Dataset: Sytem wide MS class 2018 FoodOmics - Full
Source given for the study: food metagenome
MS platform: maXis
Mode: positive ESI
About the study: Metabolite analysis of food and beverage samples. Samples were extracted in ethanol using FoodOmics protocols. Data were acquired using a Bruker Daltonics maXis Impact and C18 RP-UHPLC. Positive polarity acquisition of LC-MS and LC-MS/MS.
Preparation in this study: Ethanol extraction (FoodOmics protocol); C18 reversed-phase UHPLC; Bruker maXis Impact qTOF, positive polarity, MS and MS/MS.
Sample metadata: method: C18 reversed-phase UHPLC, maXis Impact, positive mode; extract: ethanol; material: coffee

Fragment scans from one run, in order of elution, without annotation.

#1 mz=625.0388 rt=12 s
- above 50% of base peak: 622.0291
- 10-50%: 623.0321 540.0061
- below 10%: 558.0177 477.9893

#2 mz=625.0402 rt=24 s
- above 50% of base peak: 622.0288
- 10-50%: 623.0321 540.0059
- below 10%: 477.9895 558.0165

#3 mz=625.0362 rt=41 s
- above 50% of base peak: 622.0289
- 10-50%: 623.0320 540.0056
- below 10%: 477.9891 558.0159

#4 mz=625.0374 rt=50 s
- above 50% of base peak: 622.0287
- 10-50%: 623.0317 540.0059
- below 10%: 477.9897 558.0164

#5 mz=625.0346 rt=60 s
- above 50% of base peak: 622.0284
- 10-50%: 623.0325 540.0062
- below 10%: 477.9895

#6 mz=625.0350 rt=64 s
- above 50% of base peak: 622.0289
- 10-50%: 623.0320 540.0059
- below 10%: 477.9890 558.0172

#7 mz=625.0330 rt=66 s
- above 50% of base peak: 622.0287
- 10-50%: 623.0316 540.0062
- below 10%: 477.9888 558.0155

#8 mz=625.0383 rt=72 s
- above 50% of base peak: 622.0287
- 10-50%: 623.0312 540.0065
- below 10%: 477.9900 558.0162

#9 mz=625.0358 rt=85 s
- above 50% of base peak: 622.0284
- 10-50%: 623.0320 540.0059
- below 10%: 477.9886 558.0159

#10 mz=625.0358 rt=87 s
- above 50% of base peak: 622.0286
- 10-50%: 623.0321 540.0058
- below 10%: 477.9893 558.0177

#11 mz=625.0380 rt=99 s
- above 50% of base peak: 622.0292
- 10-50%: 623.0320 540.0062
- below 10%: 558.0173 477.9898

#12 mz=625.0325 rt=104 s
- above 50% of base peak: 622.0292
- 10-50%: 623.0319 540.0068
- below 10%: 477.9901 558.0170

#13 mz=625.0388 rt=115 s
- above 50% of base peak: 622.0289
- 10-50%: 623.0325 540.0064
- below 10%: 477.9892 558.0157

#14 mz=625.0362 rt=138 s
- above 50% of base peak: 622.0292
- 10-50%: 623.0313 540.0057
- below 10%: 477.9886 558.0163

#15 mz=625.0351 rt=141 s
- above 50% of base peak: 622.0287
- 10-50%: 623.0309 540.0055
- below 10%: 477.9893 558.0161

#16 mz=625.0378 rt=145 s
- above 50% of base peak: 622.0290
- 10-50%: 623.0318 540.0058
- below 10%: 477.9893 558.0167

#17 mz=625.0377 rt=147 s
- above 50% of base peak: 622.0288
- 10-50%: 623.0314 540.0070
- below 10%: 477.9889

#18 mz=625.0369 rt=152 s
- above 50% of base peak: 622.0286
- 10-50%: 623.0323 540.0059
- below 10%: 477.9895 558.0171

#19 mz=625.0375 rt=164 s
- above 50% of base peak: 622.0289
- 10-50%: 623.0324 540.0056
- below 10%: 477.9899 558.0168

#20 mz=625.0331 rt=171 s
- above 50% of base peak: 622.0289
- 10-50%: 623.0320 540.0063
- below 10%: 477.9883 558.0157

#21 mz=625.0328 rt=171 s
- above 50% of base peak: 622.0287
- 10-50%: 623.0316 540.0056
- below 10%: 477.9900 558.0167

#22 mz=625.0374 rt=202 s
- above 50% of base peak: 622.0289
- 10-50%: 623.0319 540.0062
- below 10%: 558.0167

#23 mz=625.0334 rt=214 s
- above 50% of base peak: 622.0290
- 10-50%: 623.0316 540.0061
- below 10%: 477.9905 558.0169

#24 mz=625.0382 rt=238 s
- above 50% of base peak: 622.0289
- 10-50%: 623.0322 540.0057
- below 10%: 477.9897

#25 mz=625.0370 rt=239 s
- above 50% of base peak: 622.0290
- 10-50%: 623.0323 540.0060
- below 10%: 477.9891 558.0173

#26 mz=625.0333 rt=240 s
- above 50% of base peak: 622.0288
- 10-50%: 623.0314 540.0060
- below 10%: 477.9894 558.0159

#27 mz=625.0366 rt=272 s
- above 50% of base peak: 622.0291
- 10-50%: 623.0322 540.0054
- below 10%: 477.9886 558.0161

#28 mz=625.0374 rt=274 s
- above 50% of base peak: 622.0289
- 10-50%: 623.0320 540.0060
- below 10%: 477.9893 558.0161

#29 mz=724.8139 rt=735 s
- above 50% of base peak: 724.8116
- 10-50%: 685.4396 686.4384
- below 10%: 317.8776 368.9463 710.4837 393.9390 325.9415

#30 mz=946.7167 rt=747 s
- above 50% of base peak: 877.7251
- 10-50%: 878.7292 879.7357
- below 10%: 880.7356 597.4911

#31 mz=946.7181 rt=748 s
- above 50% of base peak: 877.7264
- 10-50%: 878.7302 879.7354
- below 10%: 880.7431

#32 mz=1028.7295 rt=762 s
- above 50% of base peak: 877.7256 878.7316
- 10-50%: 879.7415
- below 10%: 597.4827 621.4849

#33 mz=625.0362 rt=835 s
- above 50% of base peak: 622.0290
- 10-50%: 623.0316 540.0065
- below 10%: 477.9894 558.0162

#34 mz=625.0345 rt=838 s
- above 50% of base peak: 622.0288
- 10-50%: 623.0309 540.0052
- below 10%: 477.9890 558.0160
